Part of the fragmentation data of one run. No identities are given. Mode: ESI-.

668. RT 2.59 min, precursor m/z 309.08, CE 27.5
[
pk 265.01 100.0
]

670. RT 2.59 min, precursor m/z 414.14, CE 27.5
[
pk 190.14 15.5
pk 192.04 2.6
pk 293.07 3.3
pk 294.18 4.4
pk 311.19 2.3
pk 323.13 2.2
pk 334.17 3.6
pk 341.09 43.2
pk 342.19 2.1
pk 353.13 29.2
pk 354.15 5.1
pk 355.14 2.8
pk 370.21 3.6
pk 378.18 3.0
pk 379.11 3.1
pk 396.16 21.9
pk 397.11 100.0
pk 398.18 2.5
]

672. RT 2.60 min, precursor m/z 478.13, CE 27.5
[
pk 388.18 8.1
pk 405.13 3.9
pk 434.19 2.5
pk 459.23 2.5
pk 461.04 100.0
pk 462.05 15.4
]

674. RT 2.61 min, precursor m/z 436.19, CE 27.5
[
pk 341.21 7.5
pk 342.15 2.3
pk 360.18 5.8
pk 376.81 7.8
pk 377.97 2.1
pk 417.16 2.2
pk 418.51 8.1
pk 419.13 100.0
pk 420.14 25.8
]

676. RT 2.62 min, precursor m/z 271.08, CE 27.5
[
pk 112.94 10.5
pk 130.93 100.0
pk 132.04 4.4
pk 169.06 6.2
pk 195.98 38.3
pk 197.01 8.9
pk 209.17 10.4
pk 227.16 27.8
pk 228.16 3.3
pk 243.10 6.7
pk 252.31 3.0
pk 253.15 9.5
]

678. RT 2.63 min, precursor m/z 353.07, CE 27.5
[
pk 147.91 24.2
pk 174.90 9.9
pk 190.07 100.0
pk 190.99 19.7
pk 192.01 51.3
pk 223.16 13.7
pk 256.02 10.5
pk 273.31 48.5
pk 282.31 13.5
pk 306.08 11.0
pk 308.16 23.7
pk 309.10 38.9
pk 310.20 36.6
pk 311.10 12.8
pk 334.01 14.7
pk 335.14 33.9
pk 336.23 17.5
pk 342.46 14.5
]

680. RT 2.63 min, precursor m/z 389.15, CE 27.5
[
pk 195.11 3.3
pk 230.20 3.2
pk 231.19 2.8
pk 233.16 4.0
pk 245.08 7.0
pk 248.08 7.4
pk 263.08 31.2
pk 264.11 4.5
pk 289.16 14.5
pk 290.15 2.1
pk 292.15 3.0
pk 307.15 100.0
pk 308.12 13.5
pk 309.14 3.8
pk 373.99 2.1
]

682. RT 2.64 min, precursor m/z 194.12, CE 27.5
[
pk 79.82 100.0
pk 104.98 2.2
pk 122.97 2.8
pk 165.06 2.3
pk 186.65 5.3
]

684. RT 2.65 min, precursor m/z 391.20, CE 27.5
[
pk 195.14 2.4
pk 231.08 3.3
pk 234.13 3.0
pk 245.12 3.8
pk 246.07 6.1
pk 248.17 4.0
pk 249.09 5.1
pk 263.04 14.5
pk 264.03 30.3
pk 265.15 3.5
pk 271.06 4.5
pk 289.14 4.7
pk 290.12 14.2
pk 293.17 3.2
pk 307.13 29.7
pk 308.14 100.0
pk 309.13 14.9
pk 310.21 6.2
]

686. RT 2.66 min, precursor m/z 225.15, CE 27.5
[
pk 81.04 12.5
pk 82.94 100.0
pk 84.00 3.3
pk 125.00 7.1
pk 143.06 23.0
pk 207.17 51.7
pk 208.23 4.2
pk 209.14 2.4
]

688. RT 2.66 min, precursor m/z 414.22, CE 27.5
[
pk 189.89 7.5
pk 282.14 4.8
pk 293.17 3.6
pk 294.20 2.1
pk 334.17 2.1
pk 337.20 3.9
pk 338.16 37.0
pk 339.26 3.9
pk 341.09 19.0
pk 342.15 4.8
pk 353.14 14.1
pk 354.42 21.1
pk 355.17 100.0
pk 356.21 7.1
pk 379.18 2.3
pk 396.18 20.2
pk 397.10 60.4
pk 398.18 6.6
]

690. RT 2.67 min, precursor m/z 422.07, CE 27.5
[
pk 334.20 5.5
pk 377.97 33.6
pk 405.04 100.0
pk 405.97 3.5
]

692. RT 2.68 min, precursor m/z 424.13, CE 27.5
[
pk 379.10 7.6
pk 405.37 2.1
pk 406.06 15.0
pk 407.09 100.0
]

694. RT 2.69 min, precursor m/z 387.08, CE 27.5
[
pk 229.02 4.4
pk 231.14 3.3
pk 246.13 5.4
pk 248.04 5.2
pk 258.15 3.3
pk 263.18 28.6
pk 264.09 4.0
pk 268.14 7.7
pk 273.50 4.1
pk 275.13 5.3
pk 290.07 45.0
pk 290.98 5.0
pk 292.04 4.5
pk 305.13 100.0
pk 306.06 16.1
pk 343.10 4.4
pk 368.25 3.2
pk 371.91 5.1
]

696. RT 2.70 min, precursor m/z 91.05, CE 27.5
[
pk 59.02 3.8
pk 70.97 7.0
pk 88.92 2.4
pk 91.00 100.0
]

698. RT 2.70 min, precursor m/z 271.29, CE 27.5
[
pk 112.99 12.1
pk 131.05 100.0
pk 132.04 5.0
pk 157.13 2.0
pk 196.01 56.1
pk 197.12 22.5
pk 209.02 16.6
pk 210.19 2.7
pk 227.09 47.2
pk 228.10 6.8
pk 243.00 7.2
pk 253.18 10.6
]

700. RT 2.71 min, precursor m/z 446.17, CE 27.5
[
pk 334.17 7.3
pk 364.17 13.0
pk 366.13 100.0
pk 367.14 15.2
pk 401.04 3.5
pk 402.14 5.5
pk 428.93 26.6
pk 430.00 3.7
]

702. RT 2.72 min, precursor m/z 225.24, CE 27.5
[
pk 80.94 14.2
pk 83.03 100.0
pk 83.91 2.9
pk 125.04 8.5
pk 126.01 3.1
pk 131.96 2.2
pk 143.06 23.2
pk 143.92 2.2
pk 181.11 10.1
pk 191.95 2.4
pk 194.08 2.0
pk 196.06 3.8
pk 207.08 45.9
pk 208.10 3.6
pk 208.94 4.8
pk 225.19 2.9
]

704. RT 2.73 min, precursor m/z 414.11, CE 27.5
[
pk 282.14 2.1
pk 338.15 21.2
pk 355.12 100.0
pk 396.18 3.3
pk 397.13 2.1
]

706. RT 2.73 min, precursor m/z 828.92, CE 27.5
[
pk 282.19 2.3
pk 294.16 5.7
pk 338.12 34.5
pk 355.06 12.4
pk 414.09 100.0
]

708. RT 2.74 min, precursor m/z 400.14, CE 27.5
[
pk 190.09 9.6
pk 192.01 38.8
pk 207.09 15.8
pk 383.20 100.0
]

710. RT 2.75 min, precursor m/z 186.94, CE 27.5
[
pk 79.90 28.5
pk 80.86 27.9
pk 106.98 56.1
pk 107.90 1.7
pk 125.03 1.6
pk 186.95 100.0
]

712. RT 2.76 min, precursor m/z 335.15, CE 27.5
[
pk 96.90 75.4
pk 149.16 20.3
pk 159.99 3.6
pk 167.09 7.5
pk 211.08 13.7
pk 255.06 100.0
pk 256.12 14.8
pk 263.09 3.7
pk 265.10 2.7
pk 273.01 7.4
pk 289.05 7.2
pk 290.96 33.6
pk 292.12 4.9
pk 307.13 49.3
pk 308.20 12.4
pk 316.14 9.3
pk 317.11 87.9
pk 318.21 18.9
]

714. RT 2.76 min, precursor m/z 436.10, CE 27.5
[
pk 245.19 2.5
pk 360.10 39.5
pk 361.18 7.0
pk 377.09 100.0
pk 378.13 13.9
pk 418.19 2.5
pk 419.13 17.0
pk 420.16 2.9
]

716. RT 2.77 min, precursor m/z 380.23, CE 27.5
[
pk 335.10 12.9
pk 362.22 9.4
pk 363.11 100.0
pk 364.14 13.7
]

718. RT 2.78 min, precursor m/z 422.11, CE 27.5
[
pk 287.13 2.0
pk 334.16 2.3
pk 378.04 10.9
pk 405.04 100.0
pk 406.21 13.0
]

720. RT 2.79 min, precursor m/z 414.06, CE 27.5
[
pk 282.17 2.5
pk 338.04 32.3
pk 355.01 100.0
pk 396.03 6.1
pk 397.00 5.8
]

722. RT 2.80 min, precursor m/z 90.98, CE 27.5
[
pk 59.03 5.0
pk 70.93 7.0
pk 88.99 2.1
pk 90.96 100.0
]

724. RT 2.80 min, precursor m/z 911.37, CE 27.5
[
pk 823.36 16.4
pk 824.47 4.4
pk 867.45 100.0
pk 868.46 40.9
pk 891.83 2.8
pk 893.10 2.5
pk 894.07 3.8
]

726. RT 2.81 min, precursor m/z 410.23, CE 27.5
[
pk 128.05 30.8
pk 187.16 10.7
pk 219.30 10.2
pk 221.09 5.3
pk 260.04 3.9
pk 263.22 34.9
pk 264.19 4.6
pk 281.16 94.3
pk 282.14 14.5
pk 320.24 4.0
pk 348.20 6.7
pk 364.70 4.9
pk 366.11 13.4
pk 367.18 7.7
pk 385.03 4.2
pk 391.49 9.8
pk 392.20 100.0
pk 393.15 18.8
]

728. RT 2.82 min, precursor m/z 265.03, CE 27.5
[
pk 152.05 6.3
pk 159.92 26.5
pk 172.04 10.1
pk 173.07 8.1
pk 177.94 10.1
pk 179.08 6.5
pk 188.99 7.1
pk 191.13 11.4
pk 192.96 100.0
pk 194.04 29.3
pk 206.05 9.6
pk 220.94 7.0
pk 222.38 7.5
pk 223.01 59.5
pk 224.15 9.3
pk 231.10 12.0
pk 237.03 56.4
pk 250.05 19.2
]

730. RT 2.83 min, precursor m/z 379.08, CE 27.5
[
pk 217.04 100.0
pk 218.13 2.8
pk 334.10 5.5
pk 335.09 8.1
pk 361.09 4.3
pk 363.13 3.1
]

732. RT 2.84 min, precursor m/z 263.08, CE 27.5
[
pk 97.30 3.0
pk 97.94 100.0
pk 98.76 2.9
pk 99.91 4.0
pk 115.29 10.0
pk 116.07 91.8
pk 141.91 24.9
pk 177.15 2.9
pk 177.97 9.8
pk 178.98 11.5
pk 187.92 10.4
pk 206.99 5.4
pk 218.08 7.2
pk 219.14 12.1
pk 221.06 3.1
pk 234.16 3.3
pk 245.09 9.3
pk 246.11 2.7
]

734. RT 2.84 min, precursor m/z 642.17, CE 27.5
[
pk 229.13 4.3
pk 273.07 6.8
pk 370.13 21.2
pk 371.29 3.8
pk 480.24 4.1
pk 496.01 7.2
pk 504.56 3.5
pk 570.38 2.9
pk 576.57 3.8
pk 611.45 3.8
pk 612.57 2.9
pk 620.05 4.0
pk 620.92 4.8
pk 621.76 3.5
pk 623.57 5.1
pk 624.68 15.8
pk 633.05 100.0
pk 633.97 12.6
]

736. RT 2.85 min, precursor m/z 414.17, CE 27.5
[
pk 282.08 4.1
pk 337.01 2.1
pk 338.08 35.5
pk 339.19 3.4
pk 341.06 2.0
pk 355.07 100.0
pk 356.15 7.5
pk 370.24 2.8
pk 395.19 2.1
pk 396.09 9.9
pk 397.13 12.3
]

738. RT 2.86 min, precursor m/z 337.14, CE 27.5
[
pk 96.88 19.1
pk 257.17 100.0
pk 258.22 14.1
pk 294.08 7.4
pk 319.19 2.2
]

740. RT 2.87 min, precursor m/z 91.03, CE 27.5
[
pk 58.99 4.5
pk 70.96 4.8
pk 88.95 4.0
pk 91.00 100.0
]

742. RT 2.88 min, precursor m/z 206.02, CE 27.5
[
pk 161.09 7.9
pk 162.04 100.0
]

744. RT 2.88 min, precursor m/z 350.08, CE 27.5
[
pk 306.12 100.0
pk 307.18 2.2
]

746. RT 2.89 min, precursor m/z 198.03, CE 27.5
[
pk 181.05 100.0
]

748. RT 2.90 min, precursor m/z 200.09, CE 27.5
[
pk 182.00 36.3
pk 182.96 100.0
]

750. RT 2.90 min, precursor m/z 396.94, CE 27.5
[
pk 181.01 2.2
pk 198.18 100.0
]

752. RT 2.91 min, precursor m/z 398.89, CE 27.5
[
pk 180.96 2.2
pk 198.03 100.0
pk 198.99 75.7
pk 200.04 21.5
]

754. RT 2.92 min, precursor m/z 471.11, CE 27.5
[
pk 225.14 2.0
pk 309.19 6.5
pk 392.24 2.6
pk 398.12 6.1
pk 410.02 5.3
pk 427.25 2.1
pk 436.27 8.9
pk 453.32 59.9
pk 454.14 100.0
]

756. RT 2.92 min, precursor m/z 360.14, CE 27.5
[
pk 198.02 22.7
pk 240.10 2.1
pk 269.95 100.0
pk 300.12 5.1
pk 311.99 49.2
pk 342.15 3.7
]

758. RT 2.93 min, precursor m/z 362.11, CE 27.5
[
pk 197.96 5.9
pk 198.98 8.0
pk 200.06 26.7
pk 270.13 18.9
pk 271.16 63.1
pk 271.97 100.0
pk 284.14 2.0
pk 301.25 3.9
pk 302.06 6.1
pk 312.24 4.5
pk 313.08 32.5
pk 314.11 59.8
pk 342.98 4.3
pk 343.99 4.9
]

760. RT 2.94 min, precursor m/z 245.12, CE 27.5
[
pk 201.04 100.0
]

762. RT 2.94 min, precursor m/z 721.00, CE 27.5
[
pk 269.98 23.6
pk 294.06 2.7
pk 312.09 10.4
pk 360.06 100.0
]

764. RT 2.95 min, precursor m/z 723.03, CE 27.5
[
pk 269.97 18.7
pk 271.00 7.4
pk 272.02 4.9
pk 294.19 2.1
pk 312.11 10.2
pk 313.15 5.2
pk 314.11 2.8
pk 360.09 100.0
pk 361.07 47.5
pk 361.98 19.6
]

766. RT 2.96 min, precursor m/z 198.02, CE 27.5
[
pk 164.94 6.0
pk 180.94 100.0
pk 181.95 3.8
]

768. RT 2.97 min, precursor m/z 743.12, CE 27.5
[
pk 270.03 6.4
pk 292.00 4.5
pk 312.11 3.3
pk 359.95 4.6
pk 419.17 3.5
pk 491.12 9.6
pk 563.13 15.8
pk 581.14 52.7
pk 582.14 6.6
pk 653.01 100.0
pk 654.17 7.1
]

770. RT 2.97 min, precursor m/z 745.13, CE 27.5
[
pk 269.99 3.2
pk 292.09 2.1
pk 360.05 3.0
pk 384.00 5.1
pk 456.09 3.1
pk 486.12 3.1
pk 492.24 2.6
pk 493.18 5.3
pk 546.14 5.4
pk 564.06 5.2
pk 565.17 11.9
pk 581.18 4.6
pk 582.22 13.0
pk 583.19 33.3
pk 653.12 6.4
pk 654.08 33.3
pk 655.11 100.0
pk 685.17 2.5
]

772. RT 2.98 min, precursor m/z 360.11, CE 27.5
[
pk 197.97 21.9
pk 269.99 100.0
pk 282.08 2.6
pk 300.07 5.0
pk 312.00 36.5
pk 324.10 6.8
pk 341.96 6.9
]

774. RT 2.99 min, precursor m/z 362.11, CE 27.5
[
pk 198.11 5.3
pk 199.09 7.9
pk 200.13 22.0
pk 270.06 14.0
pk 271.05 44.1
pk 272.02 100.0
pk 284.16 2.4
pk 301.07 2.6
pk 302.10 6.0
pk 312.04 2.6
pk 313.11 22.5
pk 314.07 40.2
pk 325.05 4.4
pk 326.05 9.0
pk 342.97 7.0
pk 344.09 8.3
]

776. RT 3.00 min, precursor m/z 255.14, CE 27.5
[
pk 211.09 3.8
pk 212.07 29.1
pk 213.06 4.2
pk 240.05 100.0
pk 241.12 15.0
pk 255.10 10.8
]

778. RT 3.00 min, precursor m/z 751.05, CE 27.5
[
pk 255.14 37.1
pk 375.10 100.0
]

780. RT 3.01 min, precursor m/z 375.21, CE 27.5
[
pk 241.08 2.6
pk 255.07 100.0
pk 256.05 2.7
]

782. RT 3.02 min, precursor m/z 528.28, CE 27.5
[
pk 334.20 32.0
pk 335.25 5.5
pk 348.14 2.5
pk 366.13 100.0
pk 367.19 14.0
pk 390.18 6.1
pk 407.98 2.1
]

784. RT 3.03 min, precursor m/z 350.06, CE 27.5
[
pk 306.10 100.0
pk 332.13 2.3
]

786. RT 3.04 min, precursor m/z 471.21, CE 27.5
[
pk 233.18 5.4
pk 277.14 4.6
pk 309.06 100.0
pk 333.17 2.0
]

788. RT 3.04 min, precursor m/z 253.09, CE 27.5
[
pk 73.99 8.3
pk 87.11 3.0
pk 112.93 3.9
pk 121.02 2.3
pk 130.97 100.0
pk 132.12 3.0
pk 177.99 12.5
pk 179.10 2.1
pk 209.13 31.2
pk 210.02 3.3
pk 235.11 5.2
]

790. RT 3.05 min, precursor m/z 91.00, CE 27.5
[
pk 58.94 3.6
pk 71.06 6.3
pk 89.00 2.7
pk 90.93 100.0
]

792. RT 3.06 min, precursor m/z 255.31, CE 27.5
[
pk 120.99 4.6
pk 132.09 4.3
pk 137.01 6.1
pk 197.06 6.6
pk 210.10 6.2
pk 211.19 9.8
pk 212.04 93.8
pk 213.10 9.9
pk 222.88 3.1
pk 224.05 5.3
pk 227.06 3.5
pk 228.01 6.2
pk 236.27 12.1
pk 237.06 20.7
pk 238.10 8.7
pk 240.16 100.0
pk 241.19 7.8
pk 255.19 30.1
]

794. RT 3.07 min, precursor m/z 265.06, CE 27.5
[
pk 152.05 3.5
pk 193.95 100.0
pk 194.98 10.0
pk 206.01 11.3
pk 222.99 4.0
pk 237.00 2.5
]

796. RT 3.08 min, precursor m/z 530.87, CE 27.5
[
pk 265.25 100.0
]

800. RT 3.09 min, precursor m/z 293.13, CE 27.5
[
pk 249.08 100.0
pk 250.06 9.5
]

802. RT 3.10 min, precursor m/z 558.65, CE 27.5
[
pk 249.17 4.7
pk 265.14 3.4
pk 293.00 100.0
pk 503.24 2.2
pk 514.30 3.0
pk 539.07 2.0
pk 541.18 2.6
pk 549.21 5.3
]

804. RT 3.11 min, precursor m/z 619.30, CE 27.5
[
pk 208.10 19.0
pk 301.30 12.6
pk 335.07 16.3
pk 340.17 22.3
pk 357.17 41.9
pk 397.11 21.0
pk 409.32 12.1
pk 448.24 32.1
pk 449.24 17.7
pk 454.23 15.7
pk 470.21 20.7
pk 504.18 31.7
pk 505.33 59.2
pk 575.44 100.0
pk 576.44 59.8
pk 587.14 13.0
pk 600.74 13.7
pk 601.36 31.4
]

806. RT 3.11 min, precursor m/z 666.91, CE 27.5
[
pk 282.22 2.2
pk 477.86 6.9
pk 483.80 3.5
pk 575.70 11.3
pk 576.48 6.0
pk 597.98 5.1
pk 624.49 2.7
pk 632.58 2.2
pk 640.06 4.7
pk 644.78 2.5
pk 646.62 13.2
pk 647.61 16.6
pk 648.90 3.1
pk 651.20 100.0
pk 652.91 4.7
pk 653.70 4.2
pk 655.62 29.0
pk 656.27 6.3
]

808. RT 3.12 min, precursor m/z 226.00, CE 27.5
[
pk 125.02 2.2
pk 180.97 100.0
pk 181.95 35.3
pk 183.02 2.7
]

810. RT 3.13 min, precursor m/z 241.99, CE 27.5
[
pk 224.92 100.0
]

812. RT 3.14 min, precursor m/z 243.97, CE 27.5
[
pk 225.93 6.3
pk 227.00 100.0
]

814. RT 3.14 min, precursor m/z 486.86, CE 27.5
[
pk 224.92 6.4
pk 227.04 5.3
pk 241.97 100.0
pk 243.09 12.1
pk 243.95 89.1
]

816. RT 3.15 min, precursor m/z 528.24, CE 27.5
[
pk 334.15 25.4
pk 335.16 4.9
pk 366.20 100.0
pk 367.23 13.1
pk 390.10 3.7
]

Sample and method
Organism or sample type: Rattus norvegicus
Mass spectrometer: Thermo Q Exactive Orbitrap
Preparation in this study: Brain hemisphere flash frozen in liquid nitrogen; reversed phase ACE Excel 2 C18-PFP column (100 x 2.1 mm, 2 um); Thermo Q Exactive Orbitrap, positive and negative modes.
Material: brain tissue
Method: negative mode, reversed phase C18-PFP
Sample: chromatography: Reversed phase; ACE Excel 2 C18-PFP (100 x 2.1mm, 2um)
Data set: Cocaine administration and withdrawal
